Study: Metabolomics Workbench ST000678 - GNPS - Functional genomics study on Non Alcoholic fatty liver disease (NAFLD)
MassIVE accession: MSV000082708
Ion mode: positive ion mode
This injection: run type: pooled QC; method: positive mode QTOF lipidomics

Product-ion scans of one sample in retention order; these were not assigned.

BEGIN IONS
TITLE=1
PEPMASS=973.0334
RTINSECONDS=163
581.243 14
582.244 6
637.305 100
638.310 52
654.332 30
655.335 16
END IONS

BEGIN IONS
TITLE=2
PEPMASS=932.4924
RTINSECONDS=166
581.243 10
637.307 100
654.332 48
932.487 14
END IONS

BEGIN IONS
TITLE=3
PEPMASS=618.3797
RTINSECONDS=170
88.073 2
88.113 34
119.089 3
157.088 1
219.167 1
263.124 2
427.312 1
455.334 1
477.357 1
531.264 6
531.288 4
556.211 1
558.050 1
558.083 1
618.374 100
END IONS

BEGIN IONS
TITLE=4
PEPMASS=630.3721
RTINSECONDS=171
100.111 9
119.084 7
177.092 4
235.142 2
263.135 6
307.109 2
329.154 1
397.204 5
411.179 4
517.010 3
518.991 2
531.273 45
587.334 2
595.400 1
613.401 1
630.380 100
END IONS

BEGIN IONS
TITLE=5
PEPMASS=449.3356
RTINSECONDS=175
59.063 45
88.112 2
367.290 1
386.352 6
414.344 5
431.376 2
449.339 100
END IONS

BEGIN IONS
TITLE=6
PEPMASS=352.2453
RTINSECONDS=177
59.061 6
59.070 3
74.098 100
81.070 3
88.114 3
127.092 7
155.082 4
223.101 9
279.095 8
310.173 12
335.301 10
END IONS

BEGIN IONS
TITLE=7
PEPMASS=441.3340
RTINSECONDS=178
133.108 4
211.142 2
225.160 2
227.177 2
245.166 5
271.168 6
289.178 13
303.200 3
321.200 3
321.211 8
339.233 3
381.224 3
383.313 11
395.345 2
423.313 3
423.328 9
423.346 8
441.333 100
END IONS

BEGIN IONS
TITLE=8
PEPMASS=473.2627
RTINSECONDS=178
59.062 20
88.077 3
88.112 79
414.294 3
473.265 100
END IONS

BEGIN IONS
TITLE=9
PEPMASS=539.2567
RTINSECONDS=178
107.047 3
117.069 3
131.050 2
131.084 5
145.066 2
147.078 2
159.079 23
175.015 7
231.075 8
253.120 4
261.106 7
321.226 2
477.253 5
479.194 5
479.266 7
483.196 28
506.107 4
539.257 100
END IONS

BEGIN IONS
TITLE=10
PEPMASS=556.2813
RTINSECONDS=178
159.079 16
223.063 10
225.061 7
231.079 6
268.996 7
281.049 5
283.052 8
355.071 13
356.069 12
357.072 27
371.102 18
372.102 14
373.100 48
483.181 6
483.207 5
521.139 6
539.146 6
539.255 100
END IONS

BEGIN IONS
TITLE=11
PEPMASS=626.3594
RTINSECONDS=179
88.112 13
184.070 3
283.162 1
502.226 1
541.337 2
626.360 100
END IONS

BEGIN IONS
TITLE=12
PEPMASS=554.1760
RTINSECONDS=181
207.031 8
223.064 23
266.999 17
281.051 20
297.083 6
341.019 4
355.069 63
371.102 100
519.139 6
537.151 11
537.434 6
554.176 28
END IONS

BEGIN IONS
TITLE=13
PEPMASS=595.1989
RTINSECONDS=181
59.062 17
164.917 2
317.113 29
535.115 7
535.205 8
535.330 4
535.372 2
554.269 7
595.206 100
END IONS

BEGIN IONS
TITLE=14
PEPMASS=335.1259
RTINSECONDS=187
59.065 2
149.022 2
251.148 1
252.094 2
317.302 2
335.122 100
END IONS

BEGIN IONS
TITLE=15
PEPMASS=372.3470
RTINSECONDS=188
58.070 4
59.061 19
60.068 5
88.072 6
88.115 8
106.085 16
106.100 4
165.069 5
282.038 4
311.282 5
311.307 11
337.362 7
355.106 81
355.222 7
355.243 5
355.268 10
355.325 4
372.344 100
END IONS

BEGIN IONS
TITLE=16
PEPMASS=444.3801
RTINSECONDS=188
59.063 22
100.112 2
185.114 5
297.198 3
309.212 25
310.213 63
323.229 4
324.223 4
366.223 3
384.246 11
427.239 3
427.366 3
444.380 100
END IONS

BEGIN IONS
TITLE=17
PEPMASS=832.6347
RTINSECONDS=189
184.073 15
487.230 4
488.266 2
488.286 2
554.261 9
655.493 4
673.513 6
698.464 2
772.518 29
778.563 2
796.492 2
796.536 18
814.509 10
814.546 32
814.624 3
815.599 20
829.952 4
832.634 100
END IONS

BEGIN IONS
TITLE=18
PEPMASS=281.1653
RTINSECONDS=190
94.038 3
121.030 5
123.034 3
149.023 55
150.025 79
151.027 100
205.084 4
206.087 10
207.092 17
281.165 32
END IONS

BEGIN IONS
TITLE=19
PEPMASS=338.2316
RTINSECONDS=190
59.063 100
60.062 28
60.082 40
149.018 8
149.023 7
205.086 8
254.194 5
255.156 12
279.086 10
279.161 24
296.179 10
321.156 16
END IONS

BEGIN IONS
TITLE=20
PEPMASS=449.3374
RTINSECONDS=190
59.063 31
104.992 7
243.017 3
307.243 4
315.226 7
367.282 100
389.262 28
449.335 82
END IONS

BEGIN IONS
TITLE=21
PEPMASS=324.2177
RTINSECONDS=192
67.054 4
97.072 4
149.022 100
156.080 5
181.065 7
195.114 8
205.084 29
223.107 27
241.117 10
242.248 21
265.113 4
279.158 91
282.184 22
289.162 11
306.176 5
END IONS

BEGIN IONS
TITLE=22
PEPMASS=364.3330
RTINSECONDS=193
57.072 4
58.076 3
71.089 3
149.023 5
253.255 5
255.257 13
273.275 5
323.225 88
327.292 8
328.293 6
329.299 100
341.242 4
346.312 4
347.304 67
364.334 20
END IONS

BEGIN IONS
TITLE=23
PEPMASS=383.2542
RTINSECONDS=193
273.258 3
291.271 4
301.140 11
323.225 89
341.238 3
365.310 3
383.254 100
END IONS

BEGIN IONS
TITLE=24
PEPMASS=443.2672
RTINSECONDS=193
309.208 47
323.225 100
324.234 3
383.250 30
443.267 53
END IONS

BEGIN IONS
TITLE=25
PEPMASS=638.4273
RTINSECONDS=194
59.063 13
337.030 1
338.040 1
339.287 3
525.176 2
525.195 2
526.182 6
581.231 1
581.250 2
582.247 18
603.531 5
620.394 1
621.305 2
621.320 3
621.348 4
621.482 1
636.389 1
638.429 100
END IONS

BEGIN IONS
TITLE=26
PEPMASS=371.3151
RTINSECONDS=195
59.063 50
83.051 4
101.058 8
129.054 48
147.064 13
241.178 7
241.194 4
259.188 7
267.002 14
268.267 3
329.237 4
330.246 100
353.301 11
355.081 13
355.222 5
371.310 73
END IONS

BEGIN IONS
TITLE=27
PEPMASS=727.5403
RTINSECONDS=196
309.211 9
323.225 10
443.266 13
607.493 17
667.518 100
727.547 10
END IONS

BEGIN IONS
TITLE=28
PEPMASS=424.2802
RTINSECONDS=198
237.150 8
323.223 100
383.243 11
383.290 4
424.277 22
END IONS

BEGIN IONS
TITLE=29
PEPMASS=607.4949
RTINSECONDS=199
301.141 100
323.224 15
329.241 57
547.261 9
563.283 4
END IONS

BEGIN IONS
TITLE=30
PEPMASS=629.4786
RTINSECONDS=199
239.145 4
294.154 1
302.138 3
351.095 2
588.236 3
629.477 100
END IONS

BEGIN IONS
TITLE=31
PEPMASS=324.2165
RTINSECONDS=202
84.080 3
149.024 71
181.063 3
205.086 34
223.104 14
255.161 3
279.157 42
282.180 3
282.197 3
306.214 5
307.255 3
307.276 3
324.214 100
END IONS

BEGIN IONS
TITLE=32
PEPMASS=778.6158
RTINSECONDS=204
129.055 9
136.042 4
147.065 6
149.023 9
241.184 8
259.194 14
279.159 5
339.294 4
371.315 100
388.343 38
391.288 42
408.293 80
615.395 7
615.425 3
637.464 10
760.472 3
760.526 6
778.626 20
END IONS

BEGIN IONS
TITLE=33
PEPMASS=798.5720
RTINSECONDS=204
136.042 5
149.023 14
167.033 4
261.150 3
279.158 7
391.284 84
408.293 100
798.567 35
END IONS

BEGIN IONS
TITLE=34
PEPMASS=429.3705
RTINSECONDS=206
59.062 65
88.111 4
165.086 3
217.115 3
324.996 5
383.330 14
429.369 100
END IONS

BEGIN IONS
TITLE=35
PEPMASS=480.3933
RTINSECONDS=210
88.079 5
88.111 100
89.115 41
90.092 6
133.085 5
167.992 20
239.150 7
281.043 9
281.196 5
339.297 10
419.996 7
427.374 11
439.317 13
445.369 16
451.302 9
462.246 11
463.387 44
463.408 29
END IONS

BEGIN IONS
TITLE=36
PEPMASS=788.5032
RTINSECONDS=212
59.063 15
184.072 100
311.254 14
397.288 19
398.294 31
398.343 24
436.282 13
590.346 15
603.530 50
611.464 38
611.483 18
629.475 33
647.481 50
730.470 17
752.488 35
770.505 93
770.554 16
771.587 22
END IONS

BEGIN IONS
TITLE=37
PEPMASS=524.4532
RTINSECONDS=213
58.067 1
59.061 4
59.065 3
88.114 1
89.064 1
132.137 3
149.021 2
177.109 2
238.986 2
261.039 2
283.175 3
313.300 8
391.288 4
413.276 2
507.349 3
507.412 10
507.429 27
524.449 100
END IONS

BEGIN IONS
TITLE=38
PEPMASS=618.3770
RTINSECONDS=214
88.112 16
264.269 1
340.141 4
413.279 6
427.320 6
455.327 2
477.355 1
487.299 1
517.326 6
531.276 2
556.279 3
558.309 2
558.391 3
618.379 100
END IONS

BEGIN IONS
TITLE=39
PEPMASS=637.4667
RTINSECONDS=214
89.061 3
133.088 3
221.128 2
337.026 2
341.339 2
393.096 7
413.267 2
449.167 3
515.250 5
517.319 11
525.172 8
525.194 5
577.337 2
577.388 3
581.245 62
628.961 13
635.255 5
637.468 100
END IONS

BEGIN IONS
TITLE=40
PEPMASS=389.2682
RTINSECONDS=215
57.072 3
69.070 7
111.043 6
111.118 9
129.054 17
130.058 5
147.064 7
149.023 100
167.035 17
242.180 5
259.189 4
260.193 6
277.148 5
279.161 5
371.312 4
372.233 9
372.319 49
389.267 59
END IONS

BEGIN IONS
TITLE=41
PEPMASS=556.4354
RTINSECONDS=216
111.121 1
133.063 2
133.084 3
133.092 2
177.091 33
205.087 1
223.097 2
251.090 2
269.094 1
371.189 3
371.225 18
413.268 2
539.275 3
539.407 5
556.428 100
END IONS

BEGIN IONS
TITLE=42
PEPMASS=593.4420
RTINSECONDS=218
89.061 3
133.086 4
177.112 3
221.142 2
265.164 1
279.159 1
309.194 1
341.336 2
413.263 1
429.240 1
458.795 1
533.231 2
533.308 1
576.360 2
576.413 1
584.927 19
591.547 1
593.443 100
END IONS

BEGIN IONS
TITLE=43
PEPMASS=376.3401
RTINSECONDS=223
71.088 3
267.269 20
285.280 5
341.302 100
359.317 54
376.341 17
END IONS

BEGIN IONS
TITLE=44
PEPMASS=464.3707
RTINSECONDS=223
74.099 6
423.322 100
447.283 24
464.368 22
END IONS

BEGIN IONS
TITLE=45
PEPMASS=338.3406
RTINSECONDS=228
59.063 39
60.065 6
60.082 10
69.071 2
95.088 2
135.115 2
149.024 5
205.093 3
255.146 2
256.252 2
256.269 7
280.101 3
296.333 2
303.185 2
303.312 4
321.194 2
321.320 12
338.344 100
END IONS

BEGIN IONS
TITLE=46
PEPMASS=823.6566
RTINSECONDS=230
184.070 9
301.145 8
423.324 62
433.331 4
433.372 5
441.328 4
545.282 3
549.478 3
550.473 9
550.499 8
664.477 6
664.517 22
682.478 8
682.513 4
805.483 5
805.527 23
806.489 3
823.655 100
END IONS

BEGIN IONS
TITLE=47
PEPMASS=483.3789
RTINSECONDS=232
59.063 4
89.061 5
133.084 7
177.113 6
221.139 3
270.278 28
340.210 4
341.349 4
349.243 28
363.253 4
393.291 2
423.297 9
442.330 7
459.281 3
465.435 3
466.354 7
474.866 37
483.374 100
END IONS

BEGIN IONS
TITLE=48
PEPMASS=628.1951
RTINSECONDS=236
207.032 6
223.063 23
241.074 3
266.999 17
281.051 18
297.082 8
341.018 16
355.069 88
371.102 100
429.090 15
445.120 28
593.157 8
611.169 6
628.192 84
END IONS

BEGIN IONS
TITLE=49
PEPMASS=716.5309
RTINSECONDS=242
133.066 1
149.023 3
167.035 2
177.090 11
184.073 1
279.166 2
313.268 1
324.328 2
326.338 7
391.282 10
503.295 4
557.448 1
575.467 2
575.516 1
601.519 5
698.463 2
698.524 2
716.531 100
END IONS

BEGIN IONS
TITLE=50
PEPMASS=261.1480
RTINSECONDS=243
57.071 5
71.086 6
98.976 100
99.979 20
124.029 15
139.999 32
141.008 12
149.023 52
158.996 17
159.036 19
159.042 9
160.043 4
201.066 19
208.173 5
219.099 25
261.150 22
END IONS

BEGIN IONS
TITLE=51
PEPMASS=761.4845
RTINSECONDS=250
179.107 2
219.174 56
602.485 4
688.398 3
743.510 5
744.459 7
761.484 100
END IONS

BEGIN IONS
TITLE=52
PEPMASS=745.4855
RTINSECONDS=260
184.073 57
219.175 100
355.298 5
475.254 5
561.454 7
562.456 15
562.482 4
586.496 4
604.487 15
604.525 15
630.548 12
685.361 8
686.427 7
686.459 14
727.518 20
728.464 25
728.592 4
743.108 11
END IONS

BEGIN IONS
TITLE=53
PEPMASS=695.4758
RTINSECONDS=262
59.063 3
184.073 3
219.174 41
305.200 2
408.277 5
413.279 4
415.296 2
527.176 2
566.339 2
580.539 52
639.310 3
695.477 100
END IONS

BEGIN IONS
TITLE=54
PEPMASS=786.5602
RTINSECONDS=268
184.073 11
449.331 1
601.503 1
601.526 2
627.487 1
627.510 1
645.518 2
727.441 2
752.497 1
768.456 1
768.552 12
768.615 1
769.524 1
786.568 100
END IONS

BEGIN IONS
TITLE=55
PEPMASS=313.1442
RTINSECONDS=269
91.054 77
121.026 3
149.022 100
205.085 31
239.068 6
271.164 4
313.148 53
END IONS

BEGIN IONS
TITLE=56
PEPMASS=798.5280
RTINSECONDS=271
149.022 16
167.033 6
184.073 24
261.149 4
279.156 9
391.285 100
408.317 3
521.455 9
615.492 5
639.500 11
657.507 6
739.483 4
780.553 90
END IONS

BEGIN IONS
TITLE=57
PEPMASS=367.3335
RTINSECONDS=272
88.113 100
89.117 32
280.100 4
322.311 6
367.329 11
END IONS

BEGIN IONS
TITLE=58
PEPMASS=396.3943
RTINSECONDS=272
59.063 94
118.120 5
338.345 6
396.397 100
END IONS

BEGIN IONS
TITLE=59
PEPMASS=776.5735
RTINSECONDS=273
184.072 12
312.264 1
386.396 3
591.498 1
617.506 2
635.517 1
635.537 1
758.497 1
758.565 13
774.091 1
776.578 100
END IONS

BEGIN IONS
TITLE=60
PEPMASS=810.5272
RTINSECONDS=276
311.258 95
385.274 76
621.488 3
625.520 3
775.494 9
792.548 3
793.503 38
810.537 100
END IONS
